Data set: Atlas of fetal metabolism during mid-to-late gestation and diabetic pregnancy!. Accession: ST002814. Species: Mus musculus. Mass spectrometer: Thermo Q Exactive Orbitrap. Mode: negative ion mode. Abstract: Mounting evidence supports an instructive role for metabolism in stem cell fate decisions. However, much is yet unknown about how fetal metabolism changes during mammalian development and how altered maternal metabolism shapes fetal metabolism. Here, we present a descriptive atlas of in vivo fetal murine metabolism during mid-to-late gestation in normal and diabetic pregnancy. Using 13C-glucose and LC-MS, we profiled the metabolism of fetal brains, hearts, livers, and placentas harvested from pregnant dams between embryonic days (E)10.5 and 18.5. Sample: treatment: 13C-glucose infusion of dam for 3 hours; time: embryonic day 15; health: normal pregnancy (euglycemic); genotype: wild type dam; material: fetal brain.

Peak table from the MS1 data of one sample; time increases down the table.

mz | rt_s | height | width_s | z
116.060 | 342 | 4.6e4 | 32 | -
143.045 | 342 | 4.3e4 | 29 | -
433.193 | 342 | 3.0e4 | 25 | -
454.149 | 342 | 2.3e4 | 22 | -
367.117 | 342 | 2.1e4 | 54 | -
188.938 | 342 | 1.7e4 | 19 | -
150.022 | 342 | 1.5e4 | 16 | -
191.091 | 345 | 8.2e4 | 32 | -
165.076 | 345 | 7.7e4 | 29 | -
194.939 | 345 | 1.8e4 | 19 | -
215.046 | 345 | 1.6e4 | 25 | -
296.073 | 345 | 1.6e4 | 16 | -
345.022 | 345 | 1.5e4 | 16 | -
288.057 | 345 | 1.4e4 | 16 | -
784.148 | 348 | 1.0e5 | 22 | 1
128.979 | 348 | 5.5e4 | 35 | -
302.135 | 348 | 4.5e4 | 26 | -
173.956 | 348 | 3.8e4 | 69 | -
192.087 | 348 | 3.1e4 | 19 | -
134.972 | 348 | 3.0e4 | 16 | -
455.096 | 348 | 2.3e4 | 22 | -
336.119 | 348 | 2.0e4 | 13 | -
310.129 | 348 | 1.7e4 | 34 | -
283.078 | 348 | 1.5e4 | 19 | -
259.920 | 348 | 1.1e4 | 16 | -
114.022 | 352 | 8.7e4 | 22 | -
122.974 | 352 | 6.5e4 | 69 | -
114.050 | 352 | 5.4e4 | 25 | -
175.071 | 352 | 4.0e4 | 28 | -
342.042 | 352 | 3.7e4 | 16 | -
172.045 | 352 | 3.6e4 | 22 | -
154.047 | 352 | 3.2e4 | 19 | -
391.570 | 352 | 3.0e4 | 22 | -
152.034 | 352 | 2.7e4 | 177 | -
174.953 | 352 | 2.6e4 | 59 | -
215.055 | 352 | 2.6e4 | 110 | -
288.021 | 352 | 2.6e4 | 12 | -
238.030 | 352 | 2.5e4 | 12 | -
308.057 | 352 | 2.1e4 | 35 | -
114.048 | 352 | 2.1e4 | 22 | -
317.098 | 352 | 2.0e4 | 22 | -
220.935 | 352 | 1.8e4 | 31 | -
221.059 | 352 | 1.6e4 | 25 | -
149.044 | 355 | 2.1e5 | 22 | -
293.997 | 355 | 1.6e5 | 44 | -
187.108 | 355 | 1.3e5 | 22 | -
114.087 | 355 | 1.2e5 | 22 | -
105.018 | 355 | 1.2e5 | 19 | -
365.035 | 355 | 1.1e5 | 66 | 1
183.028 | 355 | 9.9e4 | 47 | -
225.054 | 355 | 7.6e4 | 44 | -
114.059 | 355 | 7.1e4 | 28 | -
171.076 | 355 | 7.0e4 | 28 | -
154.946 | 355 | 5.2e4 | 63 | -
352.033 | 355 | 4.9e4 | 37 | -
160.006 | 355 | 4.9e4 | 34 | -
370.044 | 355 | 4.6e4 | 28 | -
232.924 | 355 | 4.3e4 | 91 | -
360.104 | 355 | 3.3e4 | 22 | -
189.075 | 355 | 3.2e4 | 75 | -
215.092 | 355 | 3.1e4 | 47 | -
129.003 | 355 | 2.8e4 | 25 | -
320.061 | 355 | 2.5e4 | 34 | -
288.072 | 355 | 2.3e4 | 15 | -
400.090 | 355 | 2.3e4 | 25 | -
188.023 | 355 | 2.2e4 | 16 | -
182.977 | 355 | 2.0e4 | 44 | -
179.034 | 355 | 1.7e4 | 28 | -
227.999 | 355 | 1.6e4 | 15 | -
190.985 | 355 | 1.5e4 | 25 | -
236.004 | 358 | 9.7e4 | 50 | -
117.065 | 358 | 8.2e4 | 25 | -
184.060 | 358 | 8.1e4 | 155 | -
413.135 | 358 | 6.5e4 | 25 | -
336.898 | 358 | 5.0e4 | 35 | -
390.980 | 358 | 4.9e4 | 38 | -
177.039 | 358 | 4.1e4 | 25 | -
306.083 | 358 | 3.9e4 | 19 | -
140.985 | 358 | 3.9e4 | 79 | -
201.076 | 358 | 3.8e4 | 67 | -
232.064 | 358 | 3.6e4 | 34 | -
115.052 | 358 | 3.5e4 | 19 | -
253.031 | 358 | 3.5e4 | 44 | -
317.111 | 358 | 3.2e4 | 15 | -
118.068 | 358 | 3.2e4 | 22 | -
95.004 | 358 | 2.7e4 | 123 | -
166.110 | 358 | 2.4e4 | 136 | -
402.092 | 358 | 2.2e4 | 13 | -
118.021 | 358 | 2.1e4 | 50 | -
246.109 | 358 | 2.1e4 | 15 | -
116.016 | 358 | 1.9e4 | 28 | -
208.934 | 358 | 1.8e4 | 19 | -
244.118 | 358 | 1.7e4 | 53 | -
342.133 | 358 | 1.7e4 | 19 | -
333.076 | 358 | 1.6e4 | 16 | -
333.972 | 358 | 1.5e4 | 13 | -
116.927 | 361 | 2.0e5 | 13 | -
194.905 | 361 | 1.8e5 | 13 | -
142.997 | 361 | 9.4e4 | 44 | -
405.103 | 361 | 8.9e4 | 16 | -
361.140 | 361 | 8.6e4 | 16 | -
182.996 | 361 | 8.6e4 | 38 | -
222.043 | 361 | 8.0e4 | 22 | -
594.209 | 361 | 7.6e4 | 16 | -
305.062 | 361 | 7.6e4 | 19 | -
242.040 | 361 | 6.9e4 | 28 | -
312.119 | 361 | 6.9e4 | 16 | -
114.040 | 361 | 6.9e4 | 19 | -
254.033 | 361 | 6.0e4 | 22 | -
226.038 | 361 | 5.4e4 | 22 | -
212.022 | 361 | 5.4e4 | 19 | -
145.060 | 361 | 5.0e4 | 28 | -
351.073 | 361 | 4.7e4 | 22 | -
305.011 | 361 | 4.7e4 | 19 | -
333.011 | 361 | 4.5e4 | 19 | -
180.001 | 361 | 4.2e4 | 22 | -
163.039 | 361 | 4.1e4 | 25 | -
218.021 | 361 | 3.8e4 | 28 | -
205.082 | 361 | 3.5e4 | 25 | -
114.071 | 361 | 3.3e4 | 19 | -
218.030 | 361 | 3.3e4 | 28 | -
178.017 | 361 | 3.2e4 | 31 | -
332.134 | 361 | 3.2e4 | 19 | -
235.953 | 361 | 3.2e4 | 34 | -
223.071 | 361 | 3.2e4 | 22 | -
114.038 | 361 | 3.1e4 | 22 | -
94.992 | 361 | 2.9e4 | 79 | -
323.072 | 361 | 2.9e4 | 15 | -
334.101 | 361 | 2.9e4 | 13 | -
406.901 | 361 | 2.8e4 | 38 | -
216.087 | 361 | 2.7e4 | 53 | -
282.084 | 361 | 2.6e4 | 22 | -
255.034 | 361 | 2.4e4 | 19 | -
217.118 | 361 | 2.4e4 | 15 | -
414.071 | 361 | 2.1e4 | 22 | -
329.123 | 361 | 1.8e4 | 47 | -
421.076 | 361 | 1.7e4 | 13 | -
351.982 | 361 | 1.4e4 | 16 | -
354.082 | 364 | 1.6e5 | 22 | 1
252.108 | 364 | 1.4e5 | 22 | -
399.096 | 364 | 8.7e4 | 19 | -
114.068 | 364 | 8.1e4 | 22 | -
429.150 | 364 | 5.9e4 | 44 | -
277.086 | 364 | 5.1e4 | 22 | -
371.108 | 364 | 4.3e4 | 22 | -
166.017 | 364 | 3.7e4 | 22 | -
135.022 | 364 | 3.4e4 | 18 | -
132.065 | 364 | 2.8e4 | 35 | -
236.023 | 364 | 2.3e4 | 16 | -
162.039 | 364 | 2.2e4 | 44 | -
201.087 | 364 | 2.2e4 | 22 | -
311.114 | 364 | 2.2e4 | 16 | -
276.054 | 364 | 1.8e4 | 13 | -
181.062 | 364 | 1.7e4 | 32 | -
295.083 | 367 | 1.4e5 | 18 | -
334.991 | 367 | 1.1e5 | 25 | -
522.244 | 367 | 9.7e4 | 15 | -
159.076 | 367 | 8.5e4 | 25 | -
229.047 | 367 | 7.3e4 | 19 | -
544.226 | 367 | 6.9e4 | 15 | -
114.042 | 367 | 6.8e4 | 28 | -
369.098 | 367 | 5.8e4 | 15 | -
141.065 | 367 | 4.5e4 | 25 | -
552.258 | 367 | 3.8e4 | 18 | -
361.124 | 367 | 3.4e4 | 44 | -
294.087 | 367 | 3.3e4 | 12 | -
520.265 | 367 | 3.0e4 | 12 | -
333.994 | 367 | 2.8e4 | 28 | -
220.082 | 367 | 2.8e4 | 50 | -
378.103 | 367 | 2.4e4 | 19 | -
175.060 | 367 | 2.1e4 | 88 | -
135.035 | 367 | 2.0e4 | 25 | -
132.029 | 370 | 1.5e5 | 25 | -
239.003 | 370 | 9.7e4 | 21 | -
308.994 | 370 | 9.5e4 | 35 | -
135.012 | 370 | 9.4e4 | 18 | -
182.938 | 370 | 8.8e4 | 28 | -
339.191 | 370 | 7.1e4 | 21 | -
135.023 | 370 | 6.7e4 | 22 | -
316.980 | 370 | 6.6e4 | 18 | -
120.065 | 370 | 5.9e4 | 25 | -
135.034 | 370 | 5.8e4 | 28 | -
167.012 | 370 | 4.4e4 | 21 | -
135.033 | 370 | 3.7e4 | 28 | -
114.018 | 370 | 3.5e4 | 57 | -
152.533 | 370 | 3.4e4 | 25 | -
180.003 | 370 | 2.7e4 | 19 | -
324.056 | 370 | 2.6e4 | 35 | -
304.080 | 370 | 2.2e4 | 18 | -
174.076 | 370 | 1.9e4 | 37 | -
135.038 | 370 | 1.6e4 | 22 | -
240.143 | 370 | 1.5e4 | 22 | -
309.046 | 373 | 1.4e5 | 25 | 1
363.153 | 373 | 7.7e4 | 21 | -
331.070 | 373 | 5.4e4 | 22 | -
502.276 | 373 | 4.4e4 | 18 | -
330.066 | 373 | 4.3e4 | 22 | -
279.052 | 373 | 3.5e4 | 19 | -
159.040 | 373 | 3.1e4 | 19 | -
361.173 | 373 | 2.5e4 | 15 | -
232.093 | 373 | 2.0e4 | 18 | -
129.037 | 373 | 2.0e4 | 38 | -
356.119 | 373 | 1.8e4 | 12 | -
290.087 | 373 | 1.7e4 | 12 | -
304.101 | 373 | 1.6e4 | 16 | -
411.140 | 373 | 1.4e4 | 16 | -
220.118 | 376 | 2.0e5 | 25 | 1
164.037 | 376 | 1.6e5 | 22 | -
73.028 | 376 | 1.1e5 | 31 | -
99.044 | 376 | 8.6e4 | 25 | -
141.015 | 376 | 8.4e4 | 25 | -
135.010 | 376 | 7.6e4 | 22 | -
326.072 | 376 | 6.9e4 | 28 | -
135.044 | 376 | 6.9e4 | 29 | -
252.065 | 376 | 6.3e4 | 31 | -
362.102 | 376 | 6.2e4 | 22 | -
160.096 | 376 | 5.6e4 | 25 | -
203.103 | 376 | 5.3e4 | 22 | -
273.028 | 376 | 4.7e4 | 25 | -
356.065 | 376 | 3.9e4 | 19 | -
345.103 | 376 | 3.5e4 | 22 | -
383.202 | 376 | 3.1e4 | 16 | -
105.934 | 376 | 3.1e4 | 91 | -
137.985 | 376 | 2.9e4 | 41 | -
204.087 | 376 | 2.6e4 | 19 | -
178.107 | 376 | 2.6e4 | 19 | -
135.007 | 376 | 2.3e4 | 16 | -
160.060 | 376 | 2.3e4 | 41 | -
206.102 | 376 | 2.0e4 | 16 | -
258.074 | 376 | 1.6e4 | 16 | -
131.070 | 376 | 1.5e4 | 26 | -
365.119 | 379 | 1.3e5 | 19 | -
158.117 | 379 | 1.1e5 | 25 | -
347.109 | 379 | 1.0e5 | 19 | -
245.113 | 379 | 9.4e4 | 28 | -
211.038 | 379 | 7.0e4 | 28 | -
262.129 | 379 | 6.3e4 | 19 | -
347.057 | 379 | 5.7e4 | 19 | -
327.159 | 379 | 5.6e4 | 28 | -
185.006 | 379 | 5.3e4 | 25 | -
227.103 | 379 | 5.1e4 | 85 | -
364.135 | 379 | 2.8e4 | 13 | -
225.037 | 379 | 2.5e4 | 13 | -
193.034 | 379 | 2.5e4 | 22 | -
334.197 | 379 | 2.4e4 | 13 | -
201.123 | 379 | 2.3e4 | 13 | -
287.035 | 379 | 2.1e4 | 16 | -
381.223 | 379 | 1.8e4 | 12 | -
86.023 | 379 | 1.7e4 | 98 | -
158.081 | 379 | 1.6e4 | 35 | -
364.051 | 379 | 1.4e4 | 19 | -
160.024 | 379 | 1.3e4 | 26 | -
185.154 | 379 | 1.3e4 | 26 | -
383.113 | 383 | 1.7e5 | 19 | 1
323.078 | 383 | 4.4e4 | 23 | -
184.967 | 383 | 4.2e4 | 41 | -
347.025 | 383 | 4.1e4 | 51 | -
195.074 | 383 | 3.9e4 | 22 | -
353.156 | 383 | 3.8e4 | 13 | -
316.096 | 383 | 2.8e4 | 16 | -
175.024 | 383 | 2.5e4 | 35 | -
224.998 | 383 | 2.2e4 | 19 | -
317.099 | 383 | 2.2e4 | 13 | -
133.013 | 386 | 1.9e5 | 26 | -
103.002 | 386 | 9.2e4 | 32 | -
315.092 | 386 | 7.0e4 | 23 | -
355.051 | 386 | 6.4e4 | 20 | -
173.081 | 386 | 4.8e4 | 32 | -
152.994 | 386 | 4.1e4 | 23 | -
325.040 | 386 | 4.1e4 | 26 | -
341.036 | 386 | 3.2e4 | 16 | -
154.017 | 386 | 2.4e4 | 16 | -
479.078 | 386 | 2.4e4 | 20 | -
238.050 | 386 | 2.3e4 | 23 | -
74.992 | 386 | 2.2e4 | 126 | -
236.077 | 386 | 2.1e4 | 19 | -
283.029 | 386 | 2.0e4 | 20 | -
158.045 | 386 | 2.0e4 | 13 | -
192.087 | 386 | 1.5e4 | 13 | -
94.976 | 386 | 1.3e4 | 20 | -
335.049 | 389 | 1.9e5 | 16 | -
303.058 | 389 | 1.5e5 | 20 | -
437.069 | 389 | 9.2e4 | 20 | -
267.025 | 389 | 7.5e4 | 16 | -
197.021 | 389 | 5.4e4 | 23 | -
403.027 | 389 | 5.4e4 | 17 | -
413.071 | 389 | 4.4e4 | 13 | -
455.079 | 389 | 3.6e4 | 16 | -
168.017 | 389 | 2.4e4 | 19 | -
134.960 | 389 | 2.1e4 | 88 | -
379.029 | 389 | 2.0e4 | 13 | -
419.007 | 389 | 2.0e4 | 13 | -
298.913 | 389 | 2.0e4 | 19 | -
398.057 | 389 | 2.0e4 | 35 | -
361.006 | 389 | 1.8e4 | 26 | -
359.047 | 392 | 2.1e5 | 23 | 1
307.066 | 392 | 1.0e5 | 32 | -
377.058 | 392 | 6.3e4 | 29 | -
165.033 | 392 | 6.2e4 | 26 | -
357.032 | 392 | 5.5e4 | 23 | -
282.119 | 392 | 4.2e4 | 35 | -
435.053 | 392 | 3.4e4 | 16 | -
185.028 | 392 | 2.7e4 | 23 | -
191.049 | 392 | 2.5e4 | 32 | -
94.969 | 392 | 2.3e4 | 114 | -
456.130 | 392 | 2.3e4 | 16 | -
252.054 | 392 | 2.3e4 | 25 | -
253.092 | 392 | 2.0e4 | 19 | -
167.044 | 392 | 1.7e4 | 16 | -
284.125 | 392 | 1.5e4 | 13 | -
78.957 | 392 | 1.5e4 | 13 | -
140.918 | 396 | 9.4e4 | 19 | -
258.982 | 396 | 7.9e4 | 38 | -
260.980 | 396 | 7.9e4 | 38 | -
333.068 | 396 | 3.8e4 | 13 | -
184.933 | 396 | 3.4e4 | 145 | -
254.697 | 396 | 3.2e4 | 19 | -
332.124 | 396 | 2.1e4 | 13 | -
269.961 | 399 | 1.2e5 | 22 | -
254.933 | 399 | 1.1e5 | 22 | -
142.916 | 399 | 9.9e4 | 19 | -
182.935 | 399 | 9.8e4 | 44 | -
196.073 | 399 | 5.7e4 | 16 | -
205.037 | 399 | 5.7e4 | 16 | -
246.946 | 399 | 5.2e4 | 16 | -
239.114 | 399 | 4.9e4 | 22 | -
248.944 | 399 | 4.8e4 | 13 | -
411.081 | 399 | 4.8e4 | 19 | -
303.001 | 399 | 4.7e4 | 16 | -
224.012 | 399 | 4.5e4 | 16 | -
403.554 | 399 | 4.5e4 | 22 | -
808.117 | 399 | 3.9e4 | 16 | -
272.054 | 399 | 3.5e4 | 19 | -
378.096 | 399 | 3.1e4 | 19 | -
290.954 | 399 | 2.9e4 | 13 | -
330.860 | 399 | 2.6e4 | 16 | -
252.883 | 402 | 1.7e5 | 22 | -
271.959 | 402 | 1.2e5 | 22 | -
257.818 | 402 | 1.1e5 | 12 | -
252.935 | 402 | 9.9e4 | 25 | -
255.822 | 402 | 9.8e4 | 12 | -
201.801 | 402 | 9.6e4 | 15 | -
160.841 | 402 | 7.6e4 | 15 | -
162.838 | 402 | 6.9e4 | 15 | -
357.067 | 402 | 6.7e4 | 44 | -
268.930 | 402 | 5.0e4 | 19 | -
193.814 | 402 | 3.7e4 | 12 | -
227.036 | 402 | 3.4e4 | 19 | -
288.956 | 402 | 3.1e4 | 13 | -
332.859 | 402 | 3.1e4 | 12 | -
248.978 | 402 | 2.0e4 | 12 | -
260.997 | 405 | 1.8e5 | 19 | 1
254.881 | 405 | 1.7e5 | 22 | -
92.927 | 405 | 1.1e5 | 22 | -
94.924 | 405 | 9.7e4 | 22 | -
132.866 | 405 | 6.7e4 | 50 | -
312.908 | 405 | 6.5e4 | 15 | -
572.078 | 405 | 5.3e4 | 22 | -
330.918 | 405 | 4.9e4 | 15 | -
269.015 | 405 | 4.7e4 | 22 | -
134.864 | 405 | 4.4e4 | 28 | -
184.081 | 405 | 4.1e4 | 25 | -
267.018 | 405 | 4.0e4 | 15 | -
96.943 | 405 | 3.6e4 | 19 | -
170.832 | 405 | 3.5e4 | 22 | -
325.094 | 405 | 3.4e4 | 22 | -
168.835 | 405 | 2.4e4 | 12 | -
287.972 | 405 | 2.2e4 | 12 | -
305.044 | 408 | 2.0e5 | 32 | -
187.091 | 408 | 1.3e5 | 25 | -
225.065 | 408 | 1.2e5 | 19 | -
220.057 | 408 | 1.1e5 | 19 | -
226.958 | 408 | 7.8e4 | 41 | -
288.992 | 408 | 7.7e4 | 19 | -
285.045 | 408 | 6.7e4 | 19 | -
290.990 | 408 | 6.7e4 | 16 | -
304.015 | 408 | 6.6e4 | 19 | -
363.022 | 408 | 5.2e4 | 16 | -
381.083 | 408 | 5.1e4 | 16 | -
196.064 | 408 | 5.0e4 | 22 | -
306.012 | 408 | 4.6e4 | 16 | -
390.981 | 408 | 4.6e4 | 16 | -
211.083 | 408 | 4.1e4 | 19 | -
222.064 | 408 | 3.8e4 | 16 | -
371.135 | 408 | 3.7e4 | 13 | -
227.041 | 408 | 3.1e4 | 25 | -
222.055 | 408 | 3.1e4 | 13 | -
188.066 | 408 | 3.0e4 | 16 | -
152.882 | 408 | 2.9e4 | 12 | -
313.003 | 408 | 2.8e4 | 79 | -
358.125 | 408 | 2.3e4 | 19 | -
244.022 | 411 | 2.1e5 | 22 | -
348.086 | 411 | 1.9e5 | 22 | -
290.088 | 411 | 1.9e5 | 19 | -
381.030 | 411 | 1.7e5 | 38 | 1
247.049 | 411 | 1.6e5 | 16 | -
319.003 | 411 | 1.6e5 | 19 | -
195.009 | 411 | 1.5e5 | 16 | -
286.911 | 411 | 1.5e5 | 22 | -
185.011 | 411 | 1.3e5 | 22 | -
